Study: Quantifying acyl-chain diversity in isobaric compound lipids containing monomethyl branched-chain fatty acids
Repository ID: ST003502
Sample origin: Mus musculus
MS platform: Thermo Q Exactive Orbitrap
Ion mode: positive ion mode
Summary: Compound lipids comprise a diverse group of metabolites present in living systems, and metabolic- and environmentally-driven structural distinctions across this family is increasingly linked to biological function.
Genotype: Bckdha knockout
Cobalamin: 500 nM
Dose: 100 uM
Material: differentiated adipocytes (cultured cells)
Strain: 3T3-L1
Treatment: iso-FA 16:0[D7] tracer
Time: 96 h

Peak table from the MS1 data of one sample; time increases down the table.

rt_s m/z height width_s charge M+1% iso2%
258 732.554 7.4e5 1 1 43 -
262 732.555 2.2e6 1 1 44 -
262 760.586 1.6e6 1 1 42 13
262 758.570 1.2e6 1 1 41 -
262 500.379 1.0e6 1 - - -
262 279.094 1.0e6 1 1 17 -
262 558.422 1.0e6 1 - - -
262 780.555 8.8e5 1 1 49 -
262 734.569 8.7e5 1 1 39 -
262 746.570 6.3e5 1 1 42 28
262 616.464 5.8e5 1 - - -
262 786.601 5.6e5 1 1 46 -
262 808.588 5.1e5 1 1 50 -
262 782.570 4.8e5 1 - - -
262 730.539 4.3e5 2 - - -
262 788.616 3.6e5 1 1 46 -
262 806.572 3.6e5 1 1 41 -
262 442.338 3.5e5 1 - - -
262 239.149 3.3e5 1 - - -
268 494.324 2.3e6 27 1 27 -
269 279.093 8.9e5 1 1 18 -
293 544.340 4.0e5 43 1 32 -
302 330.336 3.0e6 51 1 22 -
303 279.093 5.0e5 2 1 19 -
308 298.274 8.3e5 50 1 20 2
308 280.263 6.2e5 38 - - -
308 343.332 8.1e5 36 - - -
340 530.288 3.7e5 49 - - -
368 503.383 4.3e5 28 - - -
371 413.182 5.5e5 37 1 20 -
371 345.194 2.0e6 35 1 17 2
371 551.445 5.4e5 29 1 31 6
371 283.224 3.2e6 36 1 16 1
372 605.430 3.9e5 30 1 34 8
372 367.176 3.4e5 37 1 19 -
372 413.266 9.6e5 44 1 25 -
400 346.331 4.9e5 42 - - -
430 522.355 1.1e6 50 - - -
434 496.340 2.0e6 45 1 27 5
455 220.182 5.2e5 29 - - -
460 219.174 1.7e6 30 - - -
465 739.428 6.5e5 67 - - -
465 529.399 4.5e5 45 - - -
465 639.311 3.3e5 66 - - -
467 738.425 1.5e6 68 - - -
467 654.331 2.9e6 69 - - -
467 659.286 5.5e5 65 1 39 -
469 724.409 1.5e6 66 1 45 12
469 655.334 1.1e6 68 - - -
469 272.258 9.8e5 35 1 18 -
469 696.378 5.2e5 67 - - -
469 668.347 3.8e5 68 - - -
470 681.342 7.9e5 63 - - -
470 710.393 7.1e5 66 - - -
481 420.331 9.9e5 45 1 24 -
481 448.362 1.0e6 42 1 25 -
527 332.279 1.7e6 35 - - -
527 241.179 1.7e6 33 1 15 -
528 388.341 5.6e5 36 - - -
528 301.237 1.4e6 35 1 19 3
528 353.208 4.7e5 34 - - -
529 317.258 8.5e5 34 1 11 -
529 362.316 7.3e5 36 - - -
529 333.282 3.4e5 34 - - -
530 346.294 1.4e6 36 - - -
547 374.326 9.4e5 36 - - -
553 682.362 4.2e5 2 1 38 -
559 359.371 2.5e6 48 - - -
559 438.297 5.5e5 39 - - -
642 374.362 1.6e6 35 - - -
644 375.366 4.0e5 34 - - -
686 524.371 2.6e6 33 1 28 -
698 382.440 7.3e5 33 - - -
718 482.324 6.1e5 32 1 28 5
747 822.753 5.3e5 1 1 52 -
747 848.769 4.7e5 1 1 49 -
747 820.738 4.6e5 1 1 57 -
747 850.784 3.9e5 1 1 52 -
753 368.425 7.6e5 34 1 28 4
753 406.252 4.3e5 25 1 31 6
753 822.753 9.5e5 1 1 55 -
753 848.769 9.3e5 1 1 55 -
753 820.738 8.8e5 1 1 53 -
753 850.784 7.6e5 1 1 54 28
753 846.753 5.0e5 1 1 53 -
753 876.800 3.9e5 1 1 57 -
753 836.769 3.7e5 1 1 50 -
756 822.753 6.5e5 1 1 53 -
756 848.769 6.3e5 1 1 57 -
756 820.738 5.8e5 1 1 58 -
756 850.784 5.1e5 1 1 55 -
759 822.753 6.0e5 1 1 56 -
759 848.769 5.5e5 1 1 55 -
759 850.784 5.0e5 1 1 50 -
759 820.738 4.9e5 1 1 63 -
759 388.342 4.0e5 23 - - -
760 822.753 1.1e6 1 1 52 -
760 848.769 1.1e6 1 1 59 -
760 820.738 9.8e5 1 1 56 -
760 850.784 8.4e5 1 1 55 -
760 431.384 6.1e5 25 - - -
760 343.284 5.5e5 23 - - -
760 846.754 4.8e5 1 1 60 -
760 876.800 4.3e5 1 1 56 -
760 836.769 4.3e5 1 1 57 -
760 834.753 3.9e5 1 1 53 -
760 794.722 3.9e5 1 1 50 -
760 874.785 3.4e5 2 1 57 -
762 848.769 4.4e5 1 1 57 -
762 822.753 4.3e5 1 1 57 -
762 850.784 4.1e5 1 1 57 28
762 820.738 4.0e5 1 1 53 -
772 822.753 8.0e5 1 1 55 -
772 848.769 7.7e5 1 1 60 -
772 820.738 7.0e5 1 1 58 -
772 850.784 6.3e5 1 1 52 -
772 846.754 3.5e5 1 1 63 -
772 876.800 3.5e5 1 1 51 -
775 822.753 5.0e5 2 1 49 -
775 820.738 4.2e5 2 1 57 -
775 848.769 4.1e5 2 1 62 -
780 822.753 5.3e5 2 1 55 -
780 848.769 5.1e5 2 1 61 -
780 820.738 4.8e5 2 1 60 -
780 850.784 4.4e5 2 1 55 28
793 822.753 3.5e5 1 1 61 -
793 848.769 3.3e5 1 - - -
794 822.752 2.0e6 1 1 55 -
794 820.737 1.8e6 1 1 55 -
794 848.768 1.7e6 1 1 55 -
794 850.783 1.3e6 1 1 50 25
794 846.753 8.7e5 1 1 61 -
794 836.768 7.3e5 1 1 55 30
794 794.721 7.0e5 1 1 53 -
794 834.753 6.7e5 1 1 49 -
794 876.799 5.9e5 1 1 66 -
794 818.722 5.8e5 2 1 61 -
794 808.737 5.3e5 1 1 55 -
794 874.784 5.1e5 1 1 63 -
794 792.706 4.7e5 2 - - -
794 862.784 3.9e5 1 1 64 -
794 864.799 3.6e5 1 1 50 29
794 796.736 3.4e5 2 1 50 -
797 848.769 3.4e5 2 1 54 -
797 822.753 3.3e5 2 1 54 -
801 431.384 5.9e5 21 - - -
803 822.753 4.1e5 1 1 55 -
803 848.769 4.0e5 1 1 58 -
803 850.784 3.6e5 1 1 50 -
806 822.753 5.0e5 1 1 51 -
806 848.769 4.4e5 1 1 57 -
806 850.784 4.0e5 1 1 57 -
806 820.738 4.0e5 1 1 54 -
818 408.310 4.9e5 70 1 27 -
820 405.244 3.3e5 25 - - -
821 848.769 6.8e5 3 1 67 -
821 822.753 6.3e5 1 1 58 -
821 850.784 5.7e5 3 1 60 -
821 820.738 5.6e5 1 1 55 -
823 822.753 5.7e5 2 1 51 -
823 848.769 5.6e5 2 - - -
823 850.784 5.0e5 2 1 59 -
823 820.738 4.7e5 2 1 60 -
828 236.083 7.2e5 20 - - -
828 363.252 5.3e5 110 - - -
831 822.753 5.7e5 2 1 52 -
831 820.738 4.8e5 3 1 58 -
832 565.364 3.4e5 16 1 36 -
833 822.753 7.4e5 1 1 52 -
833 848.769 6.5e5 1 1 68 -
833 820.737 6.0e5 1 1 60 -
833 850.784 5.8e5 1 1 58 -
833 846.754 3.4e5 1 1 58 -
836 822.753 6.0e5 1 1 55 -
836 848.769 5.2e5 1 1 64 -
836 850.784 5.0e5 2 1 53 -
836 820.738 4.6e5 1 1 59 -
842 846.752 2.7e6 2 1 62 -
842 836.767 2.2e6 2 1 58 -
842 794.721 2.2e6 2 1 47 -
842 834.752 2.0e6 2 1 58 -
842 876.799 1.9e6 2 1 56 -
842 818.722 1.8e6 2 1 58 -
842 808.737 1.6e6 2 1 52 -
842 874.783 1.4e6 2 1 66 -
842 792.705 1.3e6 2 1 53 -
842 862.784 1.2e6 2 1 68 -
842 796.736 1.2e6 2 1 45 -
842 864.798 1.0e6 2 1 54 22
842 806.721 8.3e5 2 1 58 -
842 896.767 8.2e5 2 1 55 -
842 810.751 7.8e5 2 1 55 -
842 894.752 6.7e5 3 1 57 -
842 872.767 6.4e5 2 1 61 -
842 860.768 5.9e5 2 1 57 -
842 870.752 5.5e5 2 - - -
842 868.737 4.9e5 2 - - -
842 898.781 4.7e5 2 - - -
842 832.737 4.6e5 2 1 60 -
842 844.738 4.5e5 3 - - -
842 890.815 4.1e5 2 1 55 -
842 766.690 4.1e5 2 - - -
842 902.814 3.7e5 2 1 70 -
842 922.783 3.6e5 2 1 63 -
842 780.705 3.5e5 3 - - -
842 904.830 3.3e5 2 1 66 -
844 820.738 7.4e5 1 - - -
848 822.753 9.5e5 1 1 56 -
848 848.769 9.1e5 1 1 61 -
848 850.784 7.9e5 1 1 58 -
848 820.738 7.5e5 1 1 64 -
848 876.800 4.8e5 1 1 55 -
848 846.753 4.6e5 1 1 55 -
848 836.768 3.8e5 1 1 57 -
848 794.721 3.3e5 1 1 44 -
848 834.753 3.3e5 2 1 55 -
853 822.753 9.8e5 1 1 52 -
853 820.738 9.1e5 1 1 57 -
853 848.769 8.6e5 1 1 62 -
853 846.753 4.3e5 1 1 64 -
853 851.787 4.0e5 1 - - -
853 836.769 4.0e5 1 1 51 -
853 794.722 3.6e5 1 1 44 -
853 876.800 3.6e5 1 - - -
856 822.752 2.0e6 1 1 54 -
856 820.737 1.7e6 1 1 56 -
856 848.768 1.7e6 1 1 60 -
856 850.783 1.4e6 1 1 54 29
856 846.753 7.6e5 1 1 69 -
856 836.768 7.3e5 1 1 54 -
856 876.800 6.3e5 1 1 62 -
856 834.753 6.2e5 1 1 53 -
856 794.721 6.1e5 1 1 60 -
856 808.737 5.7e5 1 1 51 -
856 818.722 5.5e5 1 1 54 -
856 874.785 4.9e5 1 1 63 -
856 862.784 4.4e5 1 1 59 -
856 864.799 3.9e5 1 1 61 27
856 792.706 3.5e5 1 1 60 -
856 796.736 3.3e5 1 - - -
858 822.752 2.4e6 1 1 57 -
858 848.768 2.1e6 1 1 60 -
858 820.737 1.9e6 1 1 58 -
858 850.783 1.8e6 1 1 51 27
858 846.753 9.5e5 1 1 56 -
858 836.768 8.7e5 1 1 57 -
858 834.753 8.1e5 2 1 54 -
858 876.799 8.0e5 1 1 59 -
858 794.722 7.4e5 2 1 64 -
858 818.722 6.4e5 2 1 55 -
858 874.784 6.1e5 2 1 55 -
858 808.737 5.8e5 2 1 54 -
858 862.784 5.6e5 1 1 50 -
858 878.814 5.5e5 2 1 45 22
858 864.799 4.9e5 2 1 56 25
858 792.706 4.3e5 3 - - -
863 822.753 5.8e5 1 1 62 -
863 848.769 5.7e5 1 1 56 -
863 820.737 5.4e5 1 1 51 -
863 850.784 4.5e5 2 1 55 -
863 732.552 3.9e5 2 1 39 -
867 822.753 6.9e5 3 1 50 -
867 820.738 5.9e5 3 1 60 -
867 848.768 5.5e5 3 1 56 -
867 850.784 4.8e5 3 1 56 -
870 822.753 1.4e6 2 1 65 -
870 848.768 1.2e6 2 1 57 -
870 820.737 1.2e6 2 1 56 -
870 850.783 1.1e6 2 1 49 22
870 836.768 5.7e5 2 1 60 -
870 846.753 5.7e5 2 1 70 -
870 876.800 5.7e5 2 1 43 -
870 794.722 4.2e5 2 1 60 -
870 834.754 4.2e5 2 1 69 -
870 874.785 3.9e5 2 1 50 -
870 808.737 3.3e5 2 1 57 -
873 822.752 7.0e5 1 1 51 -
873 848.768 6.4e5 1 1 59 -
873 820.737 5.6e5 2 1 62 -
873 850.784 5.6e5 1 1 56 28
874 261.148 3.7e5 23 1 23 -
875 393.289 1.8e6 23 - - -
879 822.753 4.5e5 2 1 53 -
879 820.737 3.3e5 3 1 59 -
884 822.753 5.7e5 1 1 58 -
884 820.737 4.7e5 1 1 54 -
887 822.753 1.4e6 1 1 56 -
887 848.769 1.2e6 1 1 56 -
887 820.737 1.1e6 1 1 60 -
887 850.784 9.4e5 1 1 56 28
887 876.800 5.4e5 1 1 47 -
887 836.769 5.1e5 1 1 54 -
887 846.753 5.0e5 2 1 71 -
887 834.753 4.7e5 2 1 53 -
887 874.785 4.4e5 1 1 53 -
887 808.737 3.5e5 2 1 58 -
887 794.721 3.5e5 2 1 74 -
892 822.752 3.0e6 3 1 50 -
892 820.737 2.6e6 3 1 58 -
892 848.768 2.3e6 3 1 56 -
892 846.753 1.2e6 3 1 59 -
892 851.787 9.5e5 3 1 47 21
892 794.722 9.4e5 3 - - -
892 834.753 9.2e5 3 1 59 -
892 876.799 8.0e5 3 - - -
892 818.722 7.7e5 3 1 60 -
892 874.784 6.2e5 3 - - -
892 792.706 5.8e5 3 1 61 -
892 862.784 5.6e5 3 - - -
892 796.736 4.8e5 3 1 63 -
892 810.751 3.5e5 3 - - -
894 259.190 4.9e5 14 - - -
894 393.296 1.1e6 12 - - -
895 822.752 3.6e6 2 1 54 -
895 820.737 3.1e6 2 1 57 -
895 371.315 3.0e6 14 - - -
895 848.768 2.9e6 2 1 57 -
895 416.372 2.8e6 14 1 25 4
895 850.783 2.2e6 2 1 57 25
895 846.753 1.4e6 2 1 57 -
895 836.768 1.3e6 2 1 53 -
895 794.721 1.2e6 2 1 58 -
895 834.753 1.1e6 2 1 61 -
895 876.799 1.0e6 2 1 59 -
895 818.722 9.8e5 2 - - -
895 874.784 9.0e5 2 1 49 -
895 808.737 8.9e5 2 1 50 -
895 862.784 7.1e5 2 1 65 -
895 864.799 6.2e5 2 1 60 27
895 792.706 6.1e5 2 - - -
895 796.736 6.1e5 2 - - -
895 878.814 5.4e5 2 1 60 25
895 896.768 4.8e5 5 - - -
895 806.722 4.2e5 2 - - -
897 372.318 7.2e5 14 - - -
898 822.753 1.7e6 2 1 54 -
898 820.738 1.4e6 2 1 62 -
898 848.769 1.3e6 2 1 66 -
898 850.784 1.1e6 2 1 50 30
898 846.754 6.6e5 2 1 64 -
898 836.768 6.6e5 2 1 51 -
898 794.722 5.6e5 2 1 52 -
898 876.800 5.4e5 2 1 60 -
898 834.753 5.1e5 2 1 58 -
898 808.737 4.7e5 2 1 48 -
898 818.722 4.4e5 2 1 60 -
898 874.785 4.4e5 2 1 70 -
898 864.799 3.8e5 2 1 56 -
898 862.784 3.7e5 2 1 68 -
898 792.706 3.4e5 2 1 40 -
903 822.753 2.0e6 2 1 59 -
903 848.769 1.6e6 2 1 61 -
903 820.738 1.6e6 2 1 59 -
903 850.784 1.4e6 2 1 52 29
903 836.768 7.0e5 2 1 62 -
903 876.799 6.6e5 2 1 58 -
903 818.722 4.2e5 2 1 67 -
903 862.784 4.2e5 2 1 60 -
903 796.737 3.8e5 4 1 44 -
903 846.753 8.4e5 4 1 57 -
903 794.722 6.1e5 2 1 53 -
903 834.753 6.1e5 2 1 66 -
903 808.737 6.0e5 3 1 57 -
903 874.784 4.7e5 4 1 71 -
903 792.706 3.8e5 4 1 66 -
903 878.814 3.6e5 3 1 64 -
904 864.799 3.8e5 4 - - -
910 701.618 4.6e5 18 - - -
915 666.367 4.1e5 11 - - -
916 846.753 2.7e6 2 1 55 -
916 836.768 2.4e6 2 1 49 -
916 794.722 2.0e6 2 1 51 -
916 834.753 2.0e6 2 1 58 -
916 818.722 1.8e6 2 1 63 -
916 876.799 1.7e6 2 1 57 -
916 808.737 1.6e6 2 1 51 -
916 874.784 1.5e6 2 1 58 -
916 862.784 1.3e6 2 1 61 -
916 792.706 1.2e6 2 1 56 -
916 796.737 1.1e6 2 1 51 -
916 896.768 9.2e5 2 1 47 -
916 864.799 9.0e5 2 1 57 29
916 878.814 8.8e5 2 1 59 19
916 810.752 8.1e5 2 1 50 -
916 806.722 7.2e5 2 1 67 -
916 894.753 6.3e5 3 1 63 -
916 860.768 6.0e5 3 1 77 -
916 872.768 5.6e5 3 - - -
916 868.738 4.9e5 2 1 62 -
916 898.782 4.5e5 2 1 50 -
916 832.738 4.2e5 2 - - -
916 844.737 4.1e5 2 - - -
916 890.816 3.9e5 2 - - -
916 722.430 3.8e5 11 1 47 -
916 902.815 3.6e5 2 1 51 -
916 922.784 3.5e5 3 - - -
916 780.707 3.4e5 3 - - -
916 904.831 3.4e5 3 1 54 -
918 822.753 2.5e6 2 1 54 -
918 848.769 2.0e6 2 1 55 -
